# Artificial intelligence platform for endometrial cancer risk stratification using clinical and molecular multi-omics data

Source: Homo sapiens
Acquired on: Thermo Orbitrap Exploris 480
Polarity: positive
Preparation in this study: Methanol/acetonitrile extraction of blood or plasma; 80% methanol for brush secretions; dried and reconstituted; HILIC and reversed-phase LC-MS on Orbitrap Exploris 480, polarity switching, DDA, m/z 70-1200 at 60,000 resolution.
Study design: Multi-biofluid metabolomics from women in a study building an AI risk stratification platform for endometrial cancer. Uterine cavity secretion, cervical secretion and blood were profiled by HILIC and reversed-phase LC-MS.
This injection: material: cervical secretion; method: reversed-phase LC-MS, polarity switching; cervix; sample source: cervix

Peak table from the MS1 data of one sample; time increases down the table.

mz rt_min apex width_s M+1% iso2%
813.510 5.49 8.1e5 6 - -
320.295 5.50 3.7e6 3 - -
677.426 5.50 1.4e6 7 - -
702.444 5.51 1.1e6 7 - -
690.211 5.51 9.8e5 5 - -
872.544 5.51 8.6e5 5 - -
840.525 5.52 1.1e6 16 - -
684.428 5.52 8.7e5 9 - -
863.537 5.52 6.7e5 5 - -
690.427 5.52 6.3e5 3 - -
691.435 5.54 1.6e6 14 - -
733.459 5.54 8.6e5 5 - -
197.001 5.54 6.1e5 7 - -
688.433 5.55 1.8e6 2 - -
775.484 5.55 1.6e6 5 - -
811.500 5.55 1.2e6 3 - -
647.408 5.55 9.9e5 3 - -
249.254 5.55 6.2e5 7 - -
836.517 5.56 1.5e6 4 - -
712.446 5.56 1.3e6 8 - -
723.450 5.56 1.2e6 18 - -
789.490 5.56 8.3e5 7 - -
701.435 5.56 8.0e5 4 - -
337.210 5.57 2.0e6 3 - -
695.436 5.57 1.2e6 11 - -
724.456 5.58 1.6e6 3 - -
696.439 5.59 1.6e6 5 - -
692.432 5.59 1.5e6 7 - -
90.091 5.59 1.1e6 66 - -
819.512 5.59 1.0e6 18 - -
704.444 5.60 1.9e6 5 - -
719.449 5.60 1.1e6 7 - -
651.409 5.60 9.9e5 13 - -
872.540 5.61 2.0e6 5 - -
333.215 5.63 1.6e6 5 - -
188.201 5.65 4.4e6 3 - -
705.442 5.65 1.8e6 6 - -
748.468 5.65 1.6e6 7 - -
100.112 5.65 1.1e6 52 - -
135.084 5.65 9.3e5 44 - -
714.449 5.67 2.5e6 5 - -
76.076 5.67 1.3e6 68 - -
335.230 5.68 2.3e6 3 - -
352.246 5.70 1.5e6 11 - -
720.454 5.71 1.1e6 7 - -
331.205 5.74 2.1e6 5 - -
202.217 5.81 2.1e6 3 - -
79.018 5.82 1.6e6 17 - -
90.526 5.82 1.3e6 17 - -
740.464 5.83 1.6e6 5 - -
351.224 5.86 2.6e6 3 - -
422.630 5.86 1.9e6 20 - -
70.013 5.87 1.2e6 19 - -
746.466 5.88 1.6e6 5 - -
325.248 5.89 2.5e6 3 - -
308.222 5.90 1.2e6 6 - -
98.512 5.93 7.9e5 7 - -
843.251 5.97 1.8e6 14 - -
349.246 5.98 1.0e6 3 - -
212.164 6.00 4.0e6 5 - -
195.138 6.00 1.2e6 5 - -
252.157 6.01 1.3e6 3 - -
639.304 6.01 1.3e6 4 - -
617.321 6.02 2.5e6 7 38 -
263.173 6.03 3.6e6 4 - -
277.216 6.03 2.9e6 6 - -
241.191 6.03 2.8e6 3 - -
368.241 6.03 2.3e6 25 - -
172.133 6.03 2.1e6 4 - -
368.220 6.03 1.3e6 5 - -
155.107 6.03 1.1e6 4 - -
276.232 6.03 1.1e6 5 - -
109.101 6.04 1.6e6 4 - -
161.066 6.06 8.4e5 40 - -
124.024 6.06 6.8e5 17 - -
216.196 6.08 2.1e6 3 - -
366.225 6.08 1.5e6 33 - -
238.178 6.09 4.0e6 3 - -
279.204 6.09 1.7e6 3 - -
198.185 6.09 1.5e6 5 - -
311.269 6.10 1.7e6 4 - -
318.279 6.10 1.5e6 5 - -
99.512 6.11 7.2e5 15 - -
447.292 6.13 2.3e6 9 - -
425.311 6.13 9.3e5 7 - -
158.049 6.13 6.5e5 7 - -
320.295 6.14 1.5e6 3 - -
396.272 6.16 7.5e5 3 - -
217.105 6.16 6.1e5 14 - -
262.982 6.16 5.1e5 5 - -
556.232 6.17 9.7e5 3 - -
800.169 6.18 9.6e5 6 - -
262.111 6.20 6.7e5 3 - -
421.273 6.21 4.3e6 5 29 -
315.134 6.21 2.2e6 4 - -
443.255 6.21 1.5e6 3 - -
214.180 6.21 1.3e6 3 - -
276.269 6.21 7.0e5 3 - -
236.162 6.22 1.9e6 4 - -
250.147 6.22 7.3e5 3 - -
173.078 6.22 5.3e5 12 - -
370.256 6.23 1.7e6 5 - -
330.264 6.23 5.0e5 4 - -
778.728 6.24 1.0e6 5 176 -
95.086 6.25 4.9e5 6 - -
328.248 6.27 1.3e6 4 - -
645.167 6.27 9.2e5 9 - -
354.261 6.27 6.5e5 4 - -
320.295 6.28 1.8e6 4 - -
620.340 6.29 7.4e5 7 - -
641.319 6.30 1.5e6 13 - -
144.138 6.31 1.3e6 6 - -
335.239 6.31 8.6e5 15 - -
278.220 6.31 6.1e5 5 - -
619.337 6.32 2.1e6 7 - -
445.186 6.32 6.9e5 4 - -
318.300 6.33 3.5e6 4 - -
268.999 6.33 9.0e5 41 - -
76.039 6.34 1.6e6 56 - -
256.264 6.34 1.3e6 3 - -
617.321 6.34 1.1e6 5 - -
83.086 6.34 7.3e5 33 - -
198.185 6.35 3.4e6 3 - -
244.191 6.35 3.3e6 3 - -
180.175 6.35 2.3e6 3 - -
288.155 6.35 1.6e6 3 - -
81.070 6.35 1.2e6 48 - -
117.102 6.35 6.7e5 25 - -
228.196 6.37 4.2e6 4 - -
474.299 6.37 2.0e6 10 - -
256.191 6.37 1.5e6 3 - -
95.086 6.37 1.2e6 7 - -
175.148 6.37 1.0e6 5 - -
154.120 6.37 9.1e5 37 - -
601.327 6.37 8.5e5 20 - -
908.648 6.38 1.1e6 5 - -
308.091 6.39 1.2e6 17 - -
421.273 6.40 4.4e6 3 28 -
443.255 6.40 1.4e6 3 - -
99.512 6.41 5.5e5 5 - -
370.256 6.42 2.3e6 5 22 -
505.335 6.43 2.9e6 8 23 25
520.372 6.43 1.8e6 5 - -
302.284 6.43 1.0e6 6 - -
524.206 6.43 6.5e5 3 - -
496.282 6.43 5.4e5 6 - -
483.353 6.44 1.5e6 9 - -
615.180 6.44 1.3e6 5 57 -
214.253 6.44 8.8e5 3 - -
200.237 6.47 1.4e6 4 - -
138.089 6.47 1.1e6 45 - -
175.985 6.47 5.0e5 7 - -
521.355 6.48 1.9e6 15 30 -
310.272 6.48 1.7e6 6 - -
149.023 6.48 1.6e6 3 - -
506.357 6.48 9.0e5 5 - -
617.321 6.49 1.2e6 5 - -
293.231 6.49 6.4e5 4 - -
186.222 6.49 6.2e5 3 - -
114.128 6.49 6.1e5 13 - -
328.248 6.51 6.3e5 5 - -
147.157 6.51 5.1e5 5 - -
353.230 6.53 1.4e6 5 - -
272.259 6.54 2.0e6 4 - -
483.167 6.54 1.6e6 4 - -
254.248 6.54 1.4e6 3 - -
107.967 6.54 1.2e6 48 - -
505.150 6.54 1.0e6 4 - -
186.995 6.54 8.4e5 36 - -
214.253 6.54 7.6e5 5 - -
295.227 6.54 6.4e5 8 - -
429.191 6.55 8.7e5 6 - -
74.096 6.55 8.5e5 37 - -
348.214 6.56 3.4e6 5 22 -
326.232 6.56 1.0e6 9 - -
451.173 6.56 9.5e5 6 - -
291.196 6.56 9.5e5 10 - -
193.159 6.58 2.5e6 3 - -
175.148 6.58 2.1e6 3 - -
474.299 6.58 1.7e6 4 - -
211.169 6.58 1.6e6 3 - -
95.086 6.58 1.5e6 6 - -
109.101 6.58 9.6e5 5 - -
320.295 6.59 2.2e6 6 - -
140.104 6.59 1.3e6 48 - -
229.180 6.59 9.0e5 3 - -
116.143 6.59 7.1e5 18 - -
117.139 6.59 5.9e5 16 - -
157.170 6.59 5.3e5 9 - -
414.300 6.60 1.8e6 3 - -
276.232 6.60 1.1e6 25 - -
332.316 6.60 9.5e5 3 - -
101.120 6.60 7.6e5 16 - -
480.379 6.60 6.8e5 5 - -
556.443 6.60 4.9e5 5 - -
520.372 6.61 3.3e6 5 22 -
285.071 6.61 2.3e6 3 - -
307.053 6.61 1.7e6 3 - -
263.089 6.61 8.4e5 3 - -
310.272 6.62 2.7e6 4 - -
330.204 6.62 7.2e5 3 - -
270.279 6.62 6.5e5 3 - -
123.117 6.62 5.4e5 7 - -
417.278 6.63 1.3e6 9 - -
425.183 6.63 1.2e6 3 - -
366.225 6.63 7.9e5 7 - -
175.985 6.63 5.0e5 7 - -
76.076 6.64 3.0e6 42 - -
255.159 6.64 2.1e6 3 - -
342.264 6.64 1.1e6 4 - -
439.260 6.64 6.0e5 3 - -
308.222 6.65 2.2e6 13 - -
225.149 6.65 6.9e5 3 - -
83.060 6.65 4.9e5 7 - -
541.394 6.68 1.5e6 6 - -
564.380 6.68 8.4e5 3 - -
647.305 6.70 1.4e6 4 - -
310.237 6.71 4.5e6 15 - -
563.376 6.71 2.4e6 8 - -
293.211 6.71 1.7e6 7 - -
76.076 6.72 3.8e6 3 - -
134.096 6.73 1.5e6 4 - -
330.263 6.75 4.6e6 4 - -
200.164 6.75 2.5e6 9 - -
491.359 6.76 3.1e6 3 - -
293.186 6.76 1.6e6 3 - -
417.278 6.76 1.6e6 3 - -
768.536 6.78 4.1e6 3 - -
104.992 6.78 2.5e6 141 - -
233.226 6.78 2.2e6 3 - -
243.211 6.78 1.9e6 7 - -
625.324 6.79 3.7e6 13 - -
414.215 6.79 2.8e6 4 - -
493.375 6.79 2.6e6 3 - -
332.279 6.79 1.9e6 3 - -
647.306 6.79 1.1e6 13 - -
290.269 6.80 4.5e6 4 - -
95.086 6.80 1.2e6 7 - -
669.288 6.80 1.1e6 13 - -
351.233 6.80 1.0e6 12 - -
548.367 6.81 6.5e5 3 - -
98.984 6.82 1.5e6 4 - -
329.005 6.82 1.1e6 3 - -
327.008 6.82 1.0e6 3 - -
228.196 6.82 9.2e5 4 - -
304.290 6.83 3.2e6 3 - -
186.995 6.83 8.1e5 37 - -
512.334 6.86 2.4e6 6 34 -
346.332 6.86 9.9e5 4 - -
534.316 6.87 8.9e5 4 - -
324.287 6.89 1.6e6 4 - -
348.214 6.89 9.1e5 6 - -
547.219 6.89 5.0e5 6 - -
172.133 6.90 8.3e5 3 - -
522.339 6.90 7.1e5 7 - -
599.436 6.90 6.6e5 7 - -
469.183 6.91 1.6e6 3 - -
172.170 6.91 1.2e6 3 - -
429.191 6.91 1.1e6 4 - -
621.418 6.92 1.5e6 7 42 -
368.279 6.92 1.5e6 3 - -
616.463 6.92 9.8e5 7 - -
130.159 6.92 5.4e5 9 - -
437.193 6.94 2.6e6 3 - -
415.211 6.94 2.4e6 4 - -
473.264 6.94 1.2e6 3 - -
293.231 6.94 6.1e5 4 - -
519.340 6.94 5.4e5 7 - -
467.194 6.95 3.5e6 3 32 -
445.212 6.95 3.2e6 4 30 -
276.232 6.95 1.9e6 12 - -
280.264 6.95 1.2e6 3 - -
194.118 6.95 9.2e5 3 - -
332.280 6.95 8.9e5 5 - -
311.185 6.96 8.4e5 3 - -
283.238 6.97 1.0e6 3 - -
305.220 6.97 7.5e5 3 - -
224.187 6.97 6.8e5 3 - -
318.315 6.99 1.6e6 4 - -
298.137 6.99 1.3e6 7 - -
254.212 6.99 1.1e6 4 - -
489.330 6.99 5.1e5 4 - -
259.206 7.00 8.7e5 16 - -
509.356 7.00 5.6e5 8 - -
101.107 7.00 4.7e5 7 - -
277.236 7.00 4.4e5 5 - -
344.279 7.01 2.8e6 4 - -
102.132 7.01 5.8e5 7 - -
140.105 7.02 1.2e6 64 - -
228.269 7.02 8.6e5 9 - -
172.133 7.02 7.4e5 7 - -
429.191 7.02 5.2e5 3 - -
483.379 7.02 5.1e5 3 - -
233.227 7.03 9.9e5 7 - -
209.154 7.03 8.1e5 3 - -
103.125 7.03 6.1e5 7 - -
676.484 7.03 5.3e5 3 - -
239.149 7.03 4.7e5 7 - -
179.143 7.03 4.3e5 3 - -
214.253 7.03 4.2e5 4 - -
133.065 7.05 3.9e6 9 - -
431.206 7.05 1.3e6 5 - -
632.458 7.05 1.1e6 3 - -
469.162 7.05 9.4e5 4 - -
269.129 7.05 7.5e5 3 - -
364.246 7.06 7.8e5 3 - -
119.085 7.07 4.0e6 4 - -
583.255 7.07 1.3e6 5 - -
370.306 7.07 1.2e6 9 - -
278.220 7.07 8.2e5 18 - -
295.227 7.09 3.5e6 4 20 -
312.253 7.09 3.5e6 4 - -
295.260 7.09 2.2e6 4 - -
588.431 7.09 1.7e6 3 - -
532.372 7.09 8.6e5 5 - -
293.231 7.09 8.2e5 7 - -
333.223 7.09 6.4e5 7 - -
91.054 7.10 2.5e6 3 - -
107.086 7.10 2.4e6 4 - -
750.454 7.10 8.9e5 3 - -
502.316 7.10 8.4e5 3 - -
516.295 7.11 4.0e6 3 27 -
851.397 7.11 2.7e6 3 61 -
397.201 7.11 2.3e6 3 - -
295.118 7.11 2.2e6 4 - -
544.405 7.11 1.7e6 4 - -
293.211 7.11 1.6e6 5 - -
105.070 7.11 9.2e5 12 - -
80.948 7.11 4.7e5 6 - -
358.201 7.12 1.5e6 4 - -
674.504 7.12 7.9e5 6 - -
344.243 7.13 1.1e6 3 - -
679.460 7.13 8.9e5 8 - -
500.379 7.14 2.1e6 4 34 -
339.154 7.14 1.4e6 3 - -
217.105 7.14 6.5e5 47 - -
102.124 7.15 1.1e6 16 - -
456.353 7.16 1.5e6 5 - -
523.372 7.16 1.3e6 11 - -
173.078 7.16 5.7e5 7 - -
159.149 7.16 5.0e5 3 - -
322.235 7.17 9.9e5 3 - -
172.170 7.19 3.5e6 4 - -
373.187 7.19 1.8e6 3 - -
364.246 7.19 1.2e6 5 - -
344.059 7.19 5.0e5 5 - -
277.216 7.21 4.5e6 5 16 -
312.253 7.21 4.1e6 5 16 -
295.227 7.21 3.5e6 3 - -
370.307 7.21 1.6e6 5 - -
193.122 7.21 1.3e6 3 - -
179.143 7.21 8.7e5 3 - -
358.295 7.22 1.6e6 4 - -
295.246 7.22 1.5e6 5 - -
412.327 7.22 9.3e5 4 - -
388.306 7.22 6.2e5 4 - -
338.257 7.22 6.2e5 7 - -
240.232 7.23 3.3e6 5 - -
272.295 7.23 2.6e6 5 - -
343.296 7.23 2.6e6 3 - -
512.242 7.23 2.2e6 4 - -
365.277 7.23 1.8e6 4 - -
256.228 7.23 1.1e6 3 - -
238.120 7.23 1.1e6 4 - -
278.209 7.23 9.9e5 3 - -
186.149 7.23 8.5e5 5 - -
272.259 7.23 7.5e5 5 - -
300.290 7.23 7.4e5 3 - -
534.225 7.23 6.8e5 3 - -
411.180 7.23 5.3e5 3 - -
297.133 7.24 4.6e6 3 - -
431.206 7.24 1.9e6 4 - -
279.123 7.24 1.4e6 5 - -
594.160 7.24 1.2e6 3 - -
302.269 7.24 6.4e5 5 - -
469.162 7.24 5.9e5 3 - -
118.128 7.24 4.6e5 8 - -
491.345 7.25 1.9e6 7 31 -
524.374 7.25 8.5e5 9 - -
556.442 7.25 3.9e5 8 - -
159.117 7.26 1.3e6 4 - -
489.366 7.26 7.4e5 5 - -
483.379 7.26 6.4e5 11 - -
330.204 7.27 2.0e6 4 - -
308.222 7.27 1.5e6 9 - -
472.303 7.29 3.4e6 4 40 -
494.285 7.29 1.8e6 5 - -
432.311 7.29 1.8e6 4 27 -
301.141 7.29 9.6e5 3 - -
307.248 7.29 8.1e5 3 - -
449.374 7.29 6.2e5 5 - -
380.277 7.29 5.8e5 9 - -
541.432 7.29 5.6e5 3 - -
370.295 7.30 2.1e6 3 - -
275.201 7.30 1.9e6 3 - -
355.295 7.30 1.0e6 5 - -
316.225 7.30 7.7e5 5 - -
508.384 7.30 5.7e5 5 - -
170.118 7.30 5.0e5 5 - -
392.254 7.31 6.1e5 3 - -
